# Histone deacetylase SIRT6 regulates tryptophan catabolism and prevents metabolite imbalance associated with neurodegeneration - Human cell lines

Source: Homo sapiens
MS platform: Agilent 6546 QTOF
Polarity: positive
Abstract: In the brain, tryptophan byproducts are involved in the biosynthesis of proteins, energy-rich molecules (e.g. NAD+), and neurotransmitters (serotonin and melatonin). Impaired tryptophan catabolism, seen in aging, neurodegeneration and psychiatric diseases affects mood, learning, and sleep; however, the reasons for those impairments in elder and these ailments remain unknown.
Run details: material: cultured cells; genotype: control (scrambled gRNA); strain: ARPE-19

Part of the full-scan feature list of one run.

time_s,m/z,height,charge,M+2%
525,253.104,3.8e4,-,-
526,274.201,1.3e5,1,-
526,193.083,5.0e4,-,-
526,171.101,3.2e4,-,-
526,267.156,3.0e4,-,-
526,188.128,2.2e4,-,-
527,277.118,1.1e5,-,-
527,454.109,7.7e4,-,-
527,227.558,6.3e4,-,-
527,397.105,3.3e4,-,-
527,331.172,3.3e4,-,-
530,83.060,1.9e4,-,-
531,299.109,7.9e4,-,-
531,986.067,5.3e4,1,-
531,900.454,4.6e4,-,-
531,863.101,2.6e4,-,-
531,942.158,2.4e4,-,-
531,873.322,2.1e4,1,-
531,895.062,2.1e4,-,-
531,862.852,2.1e4,3,-
532,174.185,1.1e5,-,-
532,900.584,3.9e4,-,-
532,942.055,1.8e4,3,-
533,486.135,6.7e4,-,-
533,941.474,5.2e4,-,-
533,941.428,5.1e4,-,-
533,941.246,4.4e4,-,-
533,900.541,3.9e4,1,-
533,900.367,3.6e4,1,-
533,900.628,3.5e4,1,-
533,941.565,3.4e4,-,-
533,900.671,3.1e4,-,-
533,273.167,3.0e4,-,-
533,941.155,2.8e4,2,-
533,267.120,2.7e4,-,-
533,863.059,2.6e4,-,-
533,900.279,2.5e4,-,-
533,987.209,2.1e4,-,-
533,941.109,2.0e4,2,-
533,901.408,2.0e4,-,-
533,852.610,1.8e4,-,-
533,852.582,1.7e4,-,-
535,339.100,1.4e5,-,-
535,986.258,5.1e4,1,30
535,986.353,3.8e4,-,-
535,941.201,3.5e4,1,42
535,450.226,3.3e4,-,-
535,900.715,2.6e4,-,-
535,318.227,2.1e4,-,-
535,832.801,1.8e4,-,-
535,184.985,1.7e4,-,-
536,140.068,1.6e5,-,-
536,941.383,6.3e4,-,-
536,863.019,2.8e4,-,-
536,118.094,2.8e4,-,-
536,862.977,2.8e4,-,-
536,862.934,2.7e4,-,-
536,832.720,2.4e4,-,-
536,985.874,2.2e4,3,-
536,813.861,2.1e4,-,-
537,262.237,1.2e5,-,-
537,986.114,5.9e4,1,-
537,900.497,4.7e4,1,-
537,900.410,4.6e4,-,-
537,156.042,4.3e4,-,-
537,900.323,3.1e4,-,-
537,986.447,2.7e4,1,-
537,942.247,2.6e4,2,-
537,813.798,2.3e4,-,-
537,942.139,2.0e4,3,-
538,986.164,6.8e4,1,-
538,941.338,5.6e4,1,26
538,986.018,5.4e4,1,-
538,941.293,5.4e4,1,30
538,223.094,3.9e4,-,-
538,985.972,3.5e4,3,-
538,862.894,2.5e4,-,-
538,832.754,2.3e4,-,-
538,987.351,2.0e4,-,-
538,917.941,1.8e4,-,-
540,941.518,4.7e4,1,-
540,985.926,3.4e4,-,-
540,986.401,2.7e4,-,-
540,942.427,2.4e4,-,-
540,215.097,2.0e4,-,-
540,832.674,1.9e4,-,-
540,900.758,1.9e4,-,-
541,176.070,1.5e5,-,-
541,234.206,1.3e5,-,-
541,89.060,1.1e5,-,-
541,208.190,8.3e4,-,-
541,379.069,7.1e4,-,-
541,330.227,4.8e4,-,-
541,895.016,2.4e4,-,-
541,895.147,2.2e4,-,-
541,873.330,2.1e4,-,-
541,813.815,2.1e4,-,-
541,918.036,1.9e4,-,-
542,373.061,1.6e5,-,-
542,852.526,2.3e4,-,-
